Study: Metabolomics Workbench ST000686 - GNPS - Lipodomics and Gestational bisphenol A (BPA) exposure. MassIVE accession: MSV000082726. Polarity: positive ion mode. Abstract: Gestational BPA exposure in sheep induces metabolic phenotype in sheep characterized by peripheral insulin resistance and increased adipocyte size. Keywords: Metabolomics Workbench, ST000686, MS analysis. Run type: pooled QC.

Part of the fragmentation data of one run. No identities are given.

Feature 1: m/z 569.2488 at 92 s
[569.2535,100] [567.4337,1] [551.3401,2]
[510.2672,23] [509.2698,4] [509.2065,3]
[509.1883,2] [372.2307,1] [371.2389,1]
[364.2927,1] [291.2341,1] [184.0724,4]
[146.9812,2] [104.1065,2] [86.0986,1]

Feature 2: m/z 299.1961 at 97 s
[299.1957,100] [281.2508,5] [267.2324,7]
[257.9655,2] [253.1824,5] [243.0777,2]
[243.0616,7] [239.1986,5] [225.1491,1]
[221.1902,2] [221.1508,3] [211.1672,2]
[203.1103,1] [197.1528,2] [186.9994,19]
[133.1009,2] [130.9374,23] [123.1177,1]
[96.9535,1] [95.0871,2] [93.0702,2]
[81.0747,2]

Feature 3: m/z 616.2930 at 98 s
[616.2891,100] [574.2724,1] [558.3032,1]
[556.2709,4] [556.2276,3] [534.2964,31]
[519.3251,1] [518.3198,22] [513.1884,51]
[500.2414,8] [499.2197,1] [497.1899,3]
[475.2185,5] [459.2501,5] [453.1751,7]
[360.0415,2] [338.0591,1] [262.0814,10]
[244.9480,3] [203.0068,8] [163.1118,1]
[140.0733,1] [104.1071,4]

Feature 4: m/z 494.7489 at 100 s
[453.1972,12] [435.1993,24] [435.1776,6]
[375.1813,100] [327.1956,5] [283.2597,2]
[184.0728,10] [165.0281,3] [133.0856,3]
[88.1126,14]

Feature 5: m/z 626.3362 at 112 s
[626.3405,82] [620.4545,7] [566.3419,3]
[566.3181,9] [544.3392,100] [485.2648,51]
[463.2206,37] [146.9821,2] [105.1096,7]
[104.1072,44]

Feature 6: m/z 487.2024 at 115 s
[487.1997,100] [485.6510,1] [428.2920,1]
[427.2646,2] [367.1429,1] [353.1277,8]
[259.1439,1] [219.0536,15] [157.0601,1]
[149.0937,1]

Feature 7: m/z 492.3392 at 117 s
[492.3454,100] [475.2984,31] [475.2024,10]
[474.4074,1] [436.2332,1] [436.1736,20]
[435.2307,1] [435.1715,4] [433.2685,3]
[433.1537,2] [419.2338,16] [419.1432,1]
[380.1682,1] [380.1071,1] [377.0919,9]
[363.1725,24] [321.0281,5] [307.1091,13]
[272.1484,1] [271.1448,1] [251.0469,7]
[240.0998,2] [230.0086,2] [229.0023,9]
[223.0520,1] [216.0864,1] [184.0726,2]
[184.0430,1] [183.0399,2] [181.0249,1]
[165.0303,2] [163.0123,2] [147.0195,1]
[117.0086,1] [104.1074,1] [86.0967,1]

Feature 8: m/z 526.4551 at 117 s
[509.4066,20] [327.2023,100] [283.1750,5]
[239.1486,4] [221.1377,5] [177.1116,15]
[133.0855,34] [89.0601,15]

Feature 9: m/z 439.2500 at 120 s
[439.2507,19] [422.3579,12] [379.2497,4]
[379.2170,11] [376.3181,3] [337.2055,19]
[319.1949,100] [318.1871,3] [267.2888,3]
[263.1274,2] [240.1521,10] [239.1485,22]
[207.1013,4] [135.0797,3] [133.0860,4]
[101.0267,2] [89.0591,3]

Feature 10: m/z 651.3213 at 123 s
[651.3231,100] [633.3507,6] [609.2345,1]
[595.2616,24] [591.3048,2] [591.2490,1]
[569.2305,1] [553.2482,1] [539.1947,3]
[534.3447,1] [533.3537,1] [531.1234,3]
[507.1234,1] [489.1100,2] [483.1322,1]
[471.1064,3] [433.1567,2] [377.0910,2]
[219.1733,23] [203.1427,1] [184.0716,1]
[163.1102,4]

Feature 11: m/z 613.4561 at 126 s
[613.4544,100] [554.2575,1] [553.2566,16]
[531.1735,1] [511.3574,1] [511.1947,1]
[469.2553,1] [125.1105,1] [104.1067,12]
[83.0624,1]

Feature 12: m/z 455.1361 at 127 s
[455.1366,100] [405.3336,1] [395.2463,1]
[395.1481,1] [348.7281,4] [340.2095,6]
[335.1871,1] [270.2063,1] [212.2344,1]
[177.1103,1] [133.0863,2] [89.0574,2]

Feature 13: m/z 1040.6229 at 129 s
[1040.6285,23] [553.2568,41] [532.3420,2]
[510.3567,100] [508.7136,2] [492.3425,3]

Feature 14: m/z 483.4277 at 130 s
[481.8530,2] [466.3830,62] [465.3835,4]
[284.1790,94] [283.1747,100] [240.1524,3]
[239.1472,4] [196.1276,2] [195.1210,3]
[184.0745,2] [178.1158,4] [177.1114,17]
[151.0977,2] [134.0876,9] [133.0851,33]
[104.1064,3] [90.0629,4] [89.0599,21]

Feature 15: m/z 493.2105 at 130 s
[493.2125,2] [434.2775,3] [433.1548,100]
[377.0922,39] [335.1770,16] [321.0301,17]
[279.1148,10] [271.2053,7] [223.0512,6]
[215.1427,4]

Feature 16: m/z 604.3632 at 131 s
[604.3633,100] [576.4122,2] [548.2733,1]
[546.3539,26] [544.3356,1] [531.2986,1]
[531.2690,2] [487.2802,7] [485.2722,1]
[397.1983,1] [341.3022,4] [263.1296,1]
[146.9819,2] [133.0638,1] [119.0973,1]
[119.0843,1] [116.1466,1] [104.1085,1]
[74.0973,18] [73.0762,1]

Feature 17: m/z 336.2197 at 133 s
[336.2212,5] [331.2146,5] [319.2856,3]
[313.2052,38] [295.1943,100] [151.0956,2]

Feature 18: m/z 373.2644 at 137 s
[373.2697,73] [357.0707,18] [356.1078,7]
[338.3142,32] [324.2650,13] [313.2135,21]
[313.1429,8] [302.2935,4] [295.1932,100]
[284.2660,73] [283.2650,23] [264.2466,8]
[264.2363,11] [263.2370,4] [235.1467,34]
[220.1241,14] [153.0898,9] [129.0564,25]

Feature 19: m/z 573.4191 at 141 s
[573.4147,100] [554.3368,3] [546.3490,4]
[514.2991,3] [513.2410,9] [513.1985,6]
[513.1300,4] [487.2697,1] [471.1955,29]
[471.1750,1] [453.2209,2] [453.1856,55]
[327.2337,1] [279.0538,2] [261.0394,5]
[235.0607,3] [184.0769,3] [146.9814,3]

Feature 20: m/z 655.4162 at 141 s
[637.3736,84] [637.3035,100] [620.2728,6]
[599.2704,30] [595.4669,35] [595.3824,7]
[595.3621,17] [595.2557,51] [554.2645,10]
[543.1887,16] [527.3878,31] [524.3922,7]
[524.3705,10] [517.2943,22] [459.2823,20]
[457.2373,32] [449.1512,5] [431.1431,24]
[403.1867,6] [385.1760,20] [377.2043,19]
[375.0809,19] [371.2041,16] [353.2089,5]
[351.2276,63] [337.1730,5] [327.2260,31]
[301.2129,29] [301.1407,53] [285.1225,8]
[219.1713,6] [184.0734,17] [133.0853,13]
[125.1184,6] [121.0658,5] [83.0474,9]

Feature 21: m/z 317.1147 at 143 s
[317.1159,100] [267.1581,4]

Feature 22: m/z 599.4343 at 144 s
[599.4347,100] [589.4279,83] [581.4108,3]
[569.8947,3] [569.8256,5] [563.3304,11]
[562.3262,8] [559.1772,3] [546.3530,5]
[543.2995,3] [540.3362,3] [539.3771,4]
[539.3459,3] [539.3246,2] [539.2053,10]
[539.1608,2] [539.1360,5] [531.2757,2]
[524.3731,6] [507.3011,5] [479.2069,17]
[458.2729,6] [447.2244,5] [433.1517,6]
[377.0894,9] [339.2211,3] [321.2116,21]
[297.0666,3] [279.0538,11] [261.0437,20]
[235.0632,7] [217.0524,10] [184.0720,3]
[162.9495,2] [104.1070,19]

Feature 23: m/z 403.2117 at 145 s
[403.2137,100] [368.2878,2] [362.2413,4]
[343.2018,15] [339.2223,14] [321.2100,65]
[284.2666,4] [283.2681,2] [225.1276,2]
[145.1007,2]

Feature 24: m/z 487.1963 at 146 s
[487.2011,100] [443.2477,1] [367.2841,1]
[367.2490,1] [353.1268,5] [341.3069,4]
[325.2354,1] [307.2340,3] [306.2374,1]
[219.0534,10] [146.9821,3] [119.0850,1]
[81.0700,1]

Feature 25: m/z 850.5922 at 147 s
[850.5906,100] [568.3347,8] [546.3529,62]
[487.2803,14] [465.2358,17] [104.1067,1]

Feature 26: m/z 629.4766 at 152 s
[629.4787,100] [608.8190,3] [600.3140,3]
[599.8129,27] [569.3433,1] [547.3558,13]
[546.3569,2] [506.3647,1] [488.2838,6]
[487.2823,2] [466.2411,3] [465.2358,1]
[429.6668,1] [416.2574,2] [415.2567,1]
[240.0988,1] [219.1738,1] [105.1104,3]
[104.1069,9]

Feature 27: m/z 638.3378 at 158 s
[636.2563,2] [582.2471,100] [581.2446,23]
[526.1851,33] [525.1822,14] [470.1223,8]
[469.1185,3] [394.0918,9] [393.0878,10]
[338.0287,6] [337.0251,11]

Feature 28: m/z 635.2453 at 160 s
[635.2534,8] [581.2478,42] [575.3796,26]
[553.2618,100] [361.1567,15] [305.0908,9]
[184.0703,17] [102.1291,5]

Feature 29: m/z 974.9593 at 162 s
[974.9625,58] [966.9492,3] [966.4476,3]
[660.2925,14] [659.2892,71] [655.3381,3]
[654.3335,17] [639.3126,2] [638.3101,20]
[637.3067,100] [582.2479,2] [581.2440,13]

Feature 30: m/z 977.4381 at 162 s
[977.4417,69] [660.2935,22] [659.7912,3]
[659.2895,100]
